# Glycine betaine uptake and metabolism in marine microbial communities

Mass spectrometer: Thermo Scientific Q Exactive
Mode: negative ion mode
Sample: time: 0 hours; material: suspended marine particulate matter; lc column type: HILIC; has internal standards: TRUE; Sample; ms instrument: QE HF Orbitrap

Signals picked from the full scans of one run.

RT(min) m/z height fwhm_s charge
18.20 146.071 3.6e5 8 -
18.20 173.082 3.4e5 4 -
18.20 146.035 3.2e5 5 -
18.20 228.089 3.1e5 6 -
18.20 201.078 3.0e5 10 -
18.20 190.073 2.9e5 5 -
18.20 137.035 2.9e5 5 -
18.20 184.062 2.6e5 5 -
18.20 152.046 2.3e5 12 -
18.20 123.019 2.3e5 9 -
18.20 135.055 2.2e5 7 -
18.20 166.061 2.2e5 12 -
18.20 210.078 2.1e5 4 -
18.20 213.089 2.1e5 6 -
18.20 96.055 2.0e5 14 -
18.20 178.061 1.8e5 5 -
18.20 94.029 1.8e5 6 -
18.20 191.057 1.7e5 10 -
18.20 165.077 1.5e5 5 -
18.20 214.933 1.0e5 13 -
18.22 134.071 2.2e5 7 -
18.23 129.091 1.2e5 8 -
18.25 171.138 1.3e5 45 -
18.25 141.000 1.1e5 19 -
18.28 61.027 1.9e5 16 -
18.28 128.034 1.0e5 8 -
18.30 256.911 1.3e5 21 -
18.30 133.984 1.1e5 14 -
18.33 88.003 1.7e5 84 -
18.33 101.023 1.5e5 9 -
18.33 101.034 1.3e5 10 -
18.36 148.961 3.8e5 222 -
18.38 60.978 2.4e5 18 -
18.38 227.827 2.0e5 16 -
18.38 289.897 7.3e4 6 -
18.39 61.036 2.9e5 39 -
18.39 185.082 1.5e5 7 -
18.39 178.061 1.5e5 18 -
18.39 160.062 1.1e5 11 -
18.39 72.992 1.1e5 12 -
18.42 193.073 1.3e5 6 -
18.42 76.969 1.1e5 12 -
18.44 180.957 3.4e5 107 -
18.44 227.831 1.8e5 26 -
18.45 157.011 1.3e5 26 -
18.45 122.966 1.0e5 8 -
18.47 166.053 1.1e5 8 -
18.47 135.944 9.9e4 19 -
18.48 123.901 1.3e5 18 -
18.50 108.019 4.8e5 14 -
18.50 111.055 3.8e5 12 -
18.50 67.029 3.0e5 10 -
18.50 129.091 1.5e5 26 -
18.50 98.035 1.5e5 14 -
18.50 191.057 1.5e5 13 -
18.52 60.869 7.9e5 11 -
18.52 214.080 1.9e5 11 -
18.52 113.034 1.7e5 8 -
18.52 165.077 1.6e5 11 -
18.55 131.035 1.1e6 8 -
18.55 157.051 7.0e5 8 -
18.55 186.078 5.4e5 13 -
18.55 210.078 2.4e5 17 -
18.55 191.093 2.1e5 16 -
18.55 110.043 1.6e5 21 -
18.55 150.030 1.6e5 14 -
18.55 138.030 1.5e5 14 -
18.55 137.046 1.1e5 10 -
18.55 161.082 1.1e5 7 -
18.55 243.100 1.1e5 7 -
18.55 158.035 1.1e5 9 -
18.55 135.066 1.1e5 8 -
18.55 162.030 9.9e4 6 -
18.56 61.027 2.4e5 17 -
18.56 173.082 2.2e5 10 -
18.56 108.038 1.3e5 6 -
18.56 214.933 1.1e5 21 -
18.58 61.003 4.5e5 8 -
18.59 60.869 6.9e5 9 -
18.59 80.010 1.2e5 26 -
18.61 116.024 3.6e5 8 -
18.61 174.078 1.6e5 9 -
18.63 61.017 7.8e5 32 -
18.63 141.000 1.2e5 15 -
18.64 61.004 2.4e5 9 -
18.64 61.991 1.5e5 5 -
18.64 162.959 1.0e5 18 -
18.66 90.008 7.1e5 8 -
18.67 227.829 2.2e5 46 -
18.67 338.895 1.3e5 8 -
18.67 253.903 1.2e5 8 -
18.70 101.023 9.9e4 17 -
18.72 61.115 7.7e5 12 -
18.72 60.869 7.2e5 4 -
18.72 61.998 1.8e5 8 -
18.72 265.910 1.7e5 27 -
18.74 94.003 1.3e5 7 -
18.75 174.066 1.8e5 16 -
18.77 163.062 9.1e5 11 -
18.77 133.051 5.6e5 5 -
18.77 121.040 4.4e5 5 -
18.77 137.035 3.0e5 7 -
18.77 67.029 2.6e5 10 -
18.77 108.038 2.1e5 30 -
18.77 191.093 1.7e5 13 -
18.77 193.072 1.6e5 13 -
18.77 255.100 1.3e5 9 -
18.77 205.072 1.0e5 4 -
18.79 115.039 1.7e5 64 -
18.82 61.027 2.6e5 51 -
18.82 88.039 9.3e4 8 -
18.82 116.933 8.9e4 12 -
18.83 119.060 1.3e5 14 -
18.85 60.869 7.7e5 4 -
18.85 89.023 1.1e5 16 -
18.86 190.974 1.6e5 74 -
18.86 101.023 1.5e5 14 -
18.88 162.066 4.2e5 12 -
18.88 177.077 3.8e5 14 -
18.88 125.034 3.7e5 6 -
18.88 96.055 2.3e5 42 -
18.88 138.030 1.6e5 5 -
18.88 225.089 1.5e5 15 -
18.89 134.035 8.8e5 7 -
18.89 66.008 8.4e5 4 -
18.89 130.040 7.6e5 7 -
18.89 175.062 7.3e5 12 -
18.89 90.008 6.8e5 4 -
18.89 159.067 6.6e5 6 -
18.89 107.024 6.5e5 6 -
18.89 110.035 5.6e5 5 -
18.89 99.019 5.4e5 5 -
18.89 147.067 4.5e5 12 -
18.89 76.003 4.2e5 7 -
18.89 138.066 4.0e5 16 -
18.89 111.019 3.9e5 8 -
18.89 187.062 3.1e5 12 -
18.89 61.027 2.6e5 10 -
18.89 108.055 2.1e5 7 -
18.89 84.019 1.7e5 5 -
18.89 128.034 1.0e5 10 -
18.91 214.080 1.9e5 37 -
18.93 61.017 6.7e5 8 -
18.96 61.036 3.1e5 21 -
18.96 60.973 1.7e5 13 -
18.96 135.944 1.4e5 13 -
18.96 105.935 1.1e5 10 -
18.96 123.030 8.1e4 6 -
18.98 122.035 7.7e5 5 -
18.98 123.019 2.2e5 21 -
18.98 100.003 1.8e5 10 -
18.99 130.040 9.7e5 5 -
18.99 118.040 8.1e5 5 -
18.99 157.051 7.2e5 5 -
18.99 133.051 6.6e5 5 -
18.99 121.040 4.7e5 5 -
18.99 161.046 4.2e5 27 -
18.99 146.071 3.6e5 32 -
18.99 133.040 3.5e5 20 -
18.99 146.035 3.1e5 4 -
18.99 60.979 2.4e5 35 -
18.99 119.060 1.8e5 18 -
18.99 159.030 1.3e5 27 -
18.99 165.019 1.3e5 20 -
19.01 156.942 2.7e5 83 -
19.01 256.946 1.1e5 6 -
19.02 63.999 1.2e5 9 -
19.02 253.902 1.1e5 17 -
19.04 61.005 2.7e5 20 -
19.05 118.040 7.1e5 7 -
19.07 112.998 1.7e5 43 -
19.10 187.062 4.5e5 15 -
19.10 67.029 3.0e5 12 -
19.10 191.057 2.8e5 9 -
19.10 127.050 2.4e5 14 -
19.10 138.030 2.2e5 8 -
19.10 183.067 2.0e5 14 -
19.10 160.062 1.9e5 14 -
19.10 133.059 1.9e5 32 -
19.10 176.046 1.7e5 14 -
19.10 173.104 1.1e5 6 -
19.10 84.027 1.1e5 4 -
19.10 128.034 8.6e4 9 -
19.12 214.933 1.4e5 7 -
19.13 60.979 2.3e5 16 -
19.13 80.010 1.2e5 20 -
19.15 161.082 1.5e5 25 -
19.16 60.957 2.9e5 51 -
19.18 80.964 9.6e5 117 -
19.18 108.019 5.3e5 8 -
19.18 116.024 3.3e5 15 -
19.18 184.062 3.2e5 9 -
19.18 89.013 2.6e5 27 -
19.18 117.019 2.1e5 22 -
19.18 205.072 2.1e5 20 -
19.18 120.019 1.8e5 22 -
19.20 61.016 1.0e6 10 -
19.20 90.008 7.7e5 9 -
19.20 159.067 7.2e5 15 -
19.20 238.948 2.5e5 57 -
19.20 164.082 1.7e5 27 -
19.20 156.056 1.4e5 6 -
19.20 89.023 1.1e5 12 -
19.20 141.000 1.0e5 8 -
19.21 63.999 1.6e5 18 -
19.23 84.019 2.6e5 6 -
19.24 121.051 1.1e6 17 -
19.24 171.067 9.7e5 4 -
19.24 130.040 9.7e5 5 -
19.24 118.040 9.7e5 8 -
19.24 82.029 9.6e5 9 -
19.24 105.045 9.1e5 17 -
19.24 95.024 8.7e5 5 -
19.24 157.051 7.8e5 13 -
19.24 107.024 7.7e5 8 -
19.24 175.062 7.6e5 9 -
19.24 133.051 7.6e5 9 -
19.24 65.997 7.2e5 4 -
19.24 189.077 6.5e5 14 -
19.24 147.067 6.2e5 4 -
19.24 186.078 5.9e5 7 -
19.24 121.040 5.9e5 4 -
19.24 177.077 5.3e5 4 -
19.24 93.008 5.3e5 9 -
19.24 202.073 5.1e5 4 -
19.24 160.051 4.4e5 10 -
19.24 172.062 4.3e5 21 -
19.24 166.061 3.9e5 13 -
19.24 119.024 3.7e5 21 -
19.24 216.089 3.4e5 8 -
19.24 201.077 3.2e5 20 -
19.24 164.046 3.0e5 13 -
19.24 179.057 2.9e5 10 -
19.24 134.071 2.6e5 3 -
19.24 135.055 2.6e5 26 -
19.24 178.061 2.6e5 5 -
19.24 228.089 2.4e5 14 -
19.24 94.003 2.4e5 13 -
19.24 188.057 2.3e5 14 -
19.24 138.030 2.2e5 14 -
19.24 104.024 2.0e5 5 -
19.24 225.089 1.9e5 14 -
19.24 232.084 1.9e5 11 -
19.24 255.100 1.8e5 10 -
19.24 185.082 1.6e5 14 -
19.24 135.019 1.6e5 6 -
19.24 110.023 1.6e5 25 -
19.24 133.984 9.4e4 10 -
19.26 101.023 1.5e5 35 -
19.26 123.901 1.1e5 9 -
19.26 116.933 1.0e5 7 -
19.27 60.869 7.1e5 8 -
19.29 61.017 8.1e5 15 -
19.31 214.933 1.1e5 6 -
19.34 101.034 1.5e5 16 -
19.34 129.091 1.2e5 26 -
19.34 138.019 1.2e5 9 -
19.35 82.040 7.1e5 8 -
19.35 100.039 2.1e5 31 -
19.35 253.903 1.8e5 11 -
19.35 135.067 1.5e5 21 -
19.35 129.029 1.2e5 8 -
19.37 99.019 4.0e5 25 -
19.37 123.019 2.1e5 8 -
19.37 114.935 1.7e5 65 -
19.37 191.057 1.6e5 18 -
19.37 73.016 1.6e5 8 -
19.37 72.992 1.2e5 6 -
19.38 66.008 9.6e5 8 -
19.38 157.051 9.3e5 5 -
19.38 118.040 8.6e5 5 -
19.38 130.040 8.5e5 5 -
19.38 150.066 8.1e5 7 -
19.38 171.067 7.7e5 7 -
19.38 133.051 7.6e5 6 -
19.38 159.067 7.1e5 6 -
19.38 107.024 7.1e5 8 -
19.38 123.055 6.9e5 7 -
19.38 81.045 6.9e5 32 -
19.38 124.050 6.8e5 7 -
19.38 98.023 6.5e5 33 -
19.38 110.035 6.4e5 6 -
19.38 65.997 5.8e5 7 -
19.38 121.040 5.6e5 6 -
19.38 138.066 5.5e5 6 -
19.38 111.055 5.5e5 7 -
19.38 162.066 5.3e5 7 -
19.38 97.039 5.3e5 8 -
19.38 149.046 5.3e5 7 -
19.38 90.008 5.1e5 7 -
19.38 186.078 4.8e5 6 -
19.38 69.008 4.4e5 7 -
19.38 166.061 4.3e5 8 -
19.38 202.073 4.0e5 7 -
19.38 146.071 4.0e5 4 -
19.38 152.046 3.8e5 6 -
19.38 137.035 3.8e5 9 -
19.38 173.046 3.7e5 4 -
19.38 216.089 3.7e5 4 -
19.38 144.056 3.7e5 5 -
19.38 172.062 3.6e5 6 -
19.38 190.073 3.6e5 7 -
19.38 146.035 3.3e5 7 -
19.38 133.040 3.2e5 6 -
19.38 140.045 3.2e5 16 -
19.38 76.003 3.1e5 29 -
19.38 61.027 3.0e5 24 -
19.38 139.050 2.9e5 15 -
19.38 193.072 2.8e5 7 -
19.38 67.029 2.8e5 19 -
19.38 150.030 2.7e5 8 -
19.38 228.089 2.6e5 7 -
19.38 96.008 2.6e5 6 -
19.38 108.055 2.6e5 8 -
19.38 184.062 2.5e5 8 -
19.38 96.055 2.4e5 14 -
19.38 134.071 2.3e5 8 -
19.38 94.029 2.1e5 15 -
19.38 210.078 2.0e5 24 -
19.38 98.035 2.0e5 13 -
19.38 84.019 2.0e5 4 -
19.38 185.082 1.9e5 6 -
19.38 96.969 1.9e5 41 -
19.38 110.023 1.9e5 10 -
19.38 203.093 1.8e5 8 -
19.38 104.024 1.8e5 4 -
19.38 213.088 1.6e5 33 -
19.40 108.019 5.2e5 7 -
19.40 125.034 3.8e5 7 -
19.40 113.034 2.6e5 14 -
19.40 84.008 2.1e5 9 -
19.42 60.977 2.0e5 16 -
19.43 140.964 3.0e5 127 -
19.45 60.957 3.1e5 54 -
19.45 100.003 1.5e5 29 -
19.45 339.904 1.4e5 5 -
19.45 60.973 1.3e5 10 -
19.46 206.952 2.1e5 52 -
19.46 222.914 1.5e5 94 -
19.46 135.944 1.3e5 31 -
19.48 253.902 1.2e5 4 -
19.49 227.825 2.1e5 35 -
19.49 105.935 1.2e5 22 -
19.49 214.933 1.1e5 11 -
19.51 76.987 3.2e5 3 -
19.53 165.077 1.1e5 6 -
19.54 202.073 2.6e5 8 -
19.54 183.067 1.4e5 15 -
19.54 178.061 1.3e5 6 -
19.57 60.974 2.4e5 21 -
19.57 61.009 2.0e5 17 -
19.57 256.911 1.7e5 19 -
19.59 133.040 2.2e5 8 -
19.59 232.083 1.1e5 7 -
19.59 166.053 1.1e5 8 -
19.60 175.062 4.4e5 11 -
19.60 120.019 1.8e5 8 -
19.60 200.093 1.4e5 8 -
19.60 223.925 1.3e5 11 -
19.64 80.010 1.5e5 24 -
19.65 61.003 2.3e5 15 -
19.65 272.924 1.9e5 50 -
19.68 88.003 1.6e5 25 -
19.68 61.006 1.6e5 8 -
19.68 100.003 1.3e5 15 -
19.70 256.911 1.3e5 13 -
19.73 174.066 1.8e5 28 -
19.73 105.935 1.1e5 9 -
19.73 191.093 1.0e5 9 -
19.73 89.023 9.6e4 7 -
19.75 134.071 1.5e5 8 -
19.75 120.019 1.4e5 9 -
19.75 205.073 1.1e5 7 -
19.75 203.928 1.1e5 5 -
19.75 200.057 9.6e4 8 -
19.75 165.077 7.6e4 7 -
19.78 61.016 9.2e5 15 -
19.78 123.901 1.3e5 16 -
19.79 179.056 1.6e5 8 -
19.79 253.903 1.3e5 17 -
19.79 156.056 1.1e5 9 -
19.81 112.998 1.2e5 9 -
19.82 61.998 1.9e5 8 -
19.82 162.959 8.7e4 7 -
19.82 98.035 7.3e4 8 -
19.86 84.008 1.7e5 53 -
19.87 72.992 1.0e5 6 -
19.89 130.040 4.6e5 17 -
19.89 185.082 1.5e5 7 -
19.89 139.050 1.5e5 12 -
19.89 63.999 1.2e5 10 -
19.89 248.922 9.8e4 6 -
19.93 171.138 1.4e5 16 -
19.97 228.089 1.1e5 9 -
19.98 227.828 2.3e5 41 -
19.98 61.004 2.0e5 23 -
19.98 101.034 1.4e5 12 -
19.98 274.909 1.2e5 8 -
19.98 98.035 1.2e5 8 -
20.00 130.040 6.5e5 7 -
